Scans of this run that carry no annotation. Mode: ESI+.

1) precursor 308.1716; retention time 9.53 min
strong (>30%): 195.1121 308.1695
medium (5-30%): 110.0697 111.1113 125.0712 166.0974 289.0753 291.2239 300.9152 306.1477

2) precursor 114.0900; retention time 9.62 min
strong (>30%): 114.0890
medium (5-30%): 79.0546 96.0779

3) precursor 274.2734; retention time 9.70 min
strong (>30%): 274.2762
medium (5-30%): 101.0594 106.0860 188.1171 255.2469 256.2661
weak (<5%): 88.0711

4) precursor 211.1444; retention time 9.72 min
strong (>30%): 211.1451
medium (5-30%): 89.0616 100.1092 123.1188 154.0755 155.1674 165.1288 166.1225 183.1476
weak (<5%): 114.0904 115.0957 125.0661 129.0456 129.1147 138.1273 151.0722 152.0704 168.1395 169.0691 184.0774

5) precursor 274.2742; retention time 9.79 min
strong (>30%): 274.2762
medium (5-30%): 85.1055 102.0966 106.0883 131.0602 136.0722 147.1099 170.0839 203.0802 230.0958 233.1065
weak (<5%): 187.1059 256.2599

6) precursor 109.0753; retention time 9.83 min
strong (>30%): 109.0746
medium (5-30%): 97.0084

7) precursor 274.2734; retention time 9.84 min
strong (>30%): 274.2710
medium (5-30%): 88.0680 106.0856 124.0871 149.1150 157.1319 215.1094 230.1399 232.1302 248.1075 271.1884

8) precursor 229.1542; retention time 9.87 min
strong (>30%): 229.1582
medium (5-30%): 86.0959 90.0936 90.9741 101.1119 128.0376 148.0861 149.0687 149.1280 153.1251 162.9991 167.0582 181.0978 183.1460 185.0555 186.2211 186.9799 188.1191 189.1145 211.1326 211.1688
weak (<5%): 147.0433

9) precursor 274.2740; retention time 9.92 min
strong (>30%): 274.2757
medium (5-30%): 207.0811 252.1432
weak (<5%): 88.0765 89.0749 97.8593 137.0792 148.0863 149.0716 230.0957 236.1260 245.0947

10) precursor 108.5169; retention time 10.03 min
strong (>30%): 88.0054 97.0087 98.0096 106.0149
medium (5-30%): 77.9980 78.9985 82.0143 87.0038 89.0011 91.9357 94.0213 95.0114 96.0101 100.0130 107.0147
weak (<5%): 86.0068 89.9500 93.9501 105.0113 105.9459

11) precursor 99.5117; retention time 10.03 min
strong (>30%): 97.0087
medium (5-30%): 88.0036 89.0013 98.0064

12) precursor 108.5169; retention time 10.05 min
strong (>30%): 87.0036 96.0082
medium (5-30%): 77.9992 86.0050 95.0106 97.0092 98.0127 105.0127 106.0141 107.0167
weak (<5%): 88.0025

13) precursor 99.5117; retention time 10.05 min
strong (>30%): 88.0028 97.0078
medium (5-30%): 74.9380 78.9986 87.0024 89.0011 96.0091 98.0067

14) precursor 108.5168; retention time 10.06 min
strong (>30%): 87.0033 96.0084
medium (5-30%): 95.0111 105.0141
weak (<5%): 77.9971

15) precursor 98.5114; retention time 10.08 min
strong (>30%): 87.0034 96.0085
medium (5-30%): 77.9990 97.0089

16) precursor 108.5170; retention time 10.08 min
strong (>30%): 87.0035 96.0086
medium (5-30%): 77.9983 86.0054 105.0140

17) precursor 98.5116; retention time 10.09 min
strong (>30%): 87.0035 96.0088
medium (5-30%): 77.9979
weak (<5%): 90.9466 97.0095

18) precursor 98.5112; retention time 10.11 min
strong (>30%): 87.0035 96.0082
medium (5-30%): 77.9983 97.0095

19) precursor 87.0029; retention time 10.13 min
strong (>30%): 87.0017
medium (5-30%): 76.9982 80.0094

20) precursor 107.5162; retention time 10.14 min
strong (>30%): 86.0056 95.0101
medium (5-30%): 77.0006 82.9777 84.0143 86.9827 87.0027 88.9296 90.9380 93.0162 95.0298 96.0089 103.9427 104.0135 105.0140 106.0146
weak (<5%): 100.9397

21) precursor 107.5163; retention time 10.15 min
strong (>30%): 86.0063 95.0116
medium (5-30%): 77.0013 79.0543 85.9221 87.0027 87.0185 88.0217 88.9329 89.9408 90.9485 93.0204 94.9827 95.1131 96.0091 97.9483 104.0158 105.0199

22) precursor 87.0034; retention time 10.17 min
strong (>30%): 80.0110 83.8264 87.0027

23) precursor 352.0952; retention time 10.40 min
strong (>30%): 329.0782
medium (5-30%): 118.9595 129.9565 139.0829 170.0114 185.9861 186.9895 190.9937 208.0302 208.8454 223.0179 224.9304 227.0057 227.1762 236.0193 249.0392 257.9784 264.0186 268.0513 269.0255 270.0232 272.0090 281.0562 284.8073 285.0951 287.0309 299.0651 299.7098 303.1208 306.3231 311.0651 318.0915 327.0889 330.0892 331.0808 342.8644

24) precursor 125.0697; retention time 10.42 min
strong (>30%): 84.9585 125.0713
medium (5-30%): 97.0713 97.9899 98.9537 101.0353 102.9699 107.0737 108.0458 109.0260 109.0464

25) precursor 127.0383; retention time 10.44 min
strong (>30%): 84.9581 127.0403
medium (5-30%): 79.0526 90.9982 99.0827 99.9516 102.9450 102.9687 103.9535 109.0236 116.9707 120.9838 124.0542 125.0465

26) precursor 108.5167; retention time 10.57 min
strong (>30%): 87.0030 96.0085
medium (5-30%): 77.9985 86.0180 96.0400 97.0054 99.0087 105.0133
weak (<5%): 92.0489 99.9468

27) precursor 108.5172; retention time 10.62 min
strong (>30%): 87.0029 96.0074
medium (5-30%): 82.9943 86.0066 92.0538 95.0080 99.9485 105.0130
weak (<5%): 82.0636

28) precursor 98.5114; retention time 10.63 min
strong (>30%): 87.0031 96.0079
medium (5-30%): 78.0020

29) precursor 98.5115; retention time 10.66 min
strong (>30%): 87.0031 96.0069
medium (5-30%): 77.9986 80.9748 95.0115

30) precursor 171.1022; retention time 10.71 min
strong (>30%): 171.1034
medium (5-30%): 78.9943 84.9610 86.0963 89.9345 104.0091 126.1017 130.0058 131.9788 133.0166 134.0063 141.9668 143.1101 144.0866 147.0324 147.9450 148.9747 149.0111 150.0236 154.0952 159.0736 165.0062

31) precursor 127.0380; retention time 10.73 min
strong (>30%): 127.0374
medium (5-30%): 84.9619 105.0187 109.0250

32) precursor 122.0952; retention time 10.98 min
strong (>30%): 105.0682
medium (5-30%): 79.0529 113.9627 122.0959
weak (<5%): 119.0539

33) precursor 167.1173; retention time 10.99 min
strong (>30%): 84.9595 167.1190
medium (5-30%): 102.9634 120.0784 121.0724 125.9809 139.1205 140.1288 141.0984 149.1135 151.0895 162.0049
weak (<5%): 116.9664 133.0722 134.0818 136.0105 136.0994 137.0692 137.1131 138.0762 142.9675 143.9962 148.0762

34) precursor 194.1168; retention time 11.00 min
strong (>30%): 135.0424 194.1151
medium (5-30%): 74.9537 110.0753 112.0263 118.9420 121.0744 125.0749 133.0908 134.9234 135.0907 137.0183 147.9298 151.9487 152.0956 153.0715 167.1550 169.9776 170.0447 170.9780 177.0954 180.1024 181.9207 190.0978

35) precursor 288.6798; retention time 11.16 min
strong (>30%): 110.0694 116.0686 251.1514
medium (5-30%): 81.0428 86.0954 111.0675 178.1328 206.1284 211.1412 223.1568 252.1560
weak (<5%): 83.0570 87.0976 117.0715 140.9829 221.0307 228.1666

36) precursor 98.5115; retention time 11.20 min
strong (>30%): 87.0031 96.0093
medium (5-30%): 77.9974 86.0067 88.0069 95.0128
weak (<5%): 97.0067

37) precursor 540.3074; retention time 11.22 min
strong (>30%): 200.1371 215.1367
medium (5-30%): 86.0965 119.0794 123.0886 138.0907 149.0115 155.0792 167.0814 168.0235 178.9841 183.0199 183.1147 183.1458 184.9798 197.1267 201.1492 202.1276 205.9729 211.1395 216.1421 245.0731 247.1470 260.9990 273.1527 303.1192 313.1077 330.1886 355.2302 359.2013 369.0217 393.2210 417.7360 418.2458 426.2621 486.9465

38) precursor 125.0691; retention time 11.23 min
strong (>30%): 125.0682
medium (5-30%): 84.9597 97.0523 98.0610 102.9445 108.0454 115.0233 120.9770
weak (<5%): 83.0653 84.9443 97.0739 105.0411 105.9314 106.9364 117.9450

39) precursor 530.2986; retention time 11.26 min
strong (>30%): 229.1551
medium (5-30%): 120.0715 122.0982 127.0859 137.0670 146.0604 149.1077 155.0806 197.1436 201.9871 216.1067 230.1639 261.0015 263.1345 271.1004 297.0937 302.1469 314.0708 317.1079 331.1278 337.0074 340.1209 349.1003 352.9837 354.0518 393.7020 401.1610 406.0126 411.2111 412.1235 421.7381 432.1837 446.5115 461.3047 509.2165 527.9985

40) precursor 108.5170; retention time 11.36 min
strong (>30%): 87.0039 96.0068
medium (5-30%): 77.9963 81.0682 104.0154 105.0144

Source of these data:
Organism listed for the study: Escherichia coli
Acquired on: maXis 4G
Preparation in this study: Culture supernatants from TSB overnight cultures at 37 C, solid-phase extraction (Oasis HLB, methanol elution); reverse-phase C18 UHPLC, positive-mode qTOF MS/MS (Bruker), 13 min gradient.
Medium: tryptic soy broth
Extract: solid-phase extraction, methanol eluate
Material: culture supernatant
Title: AMG Bloom Attack
MassIVE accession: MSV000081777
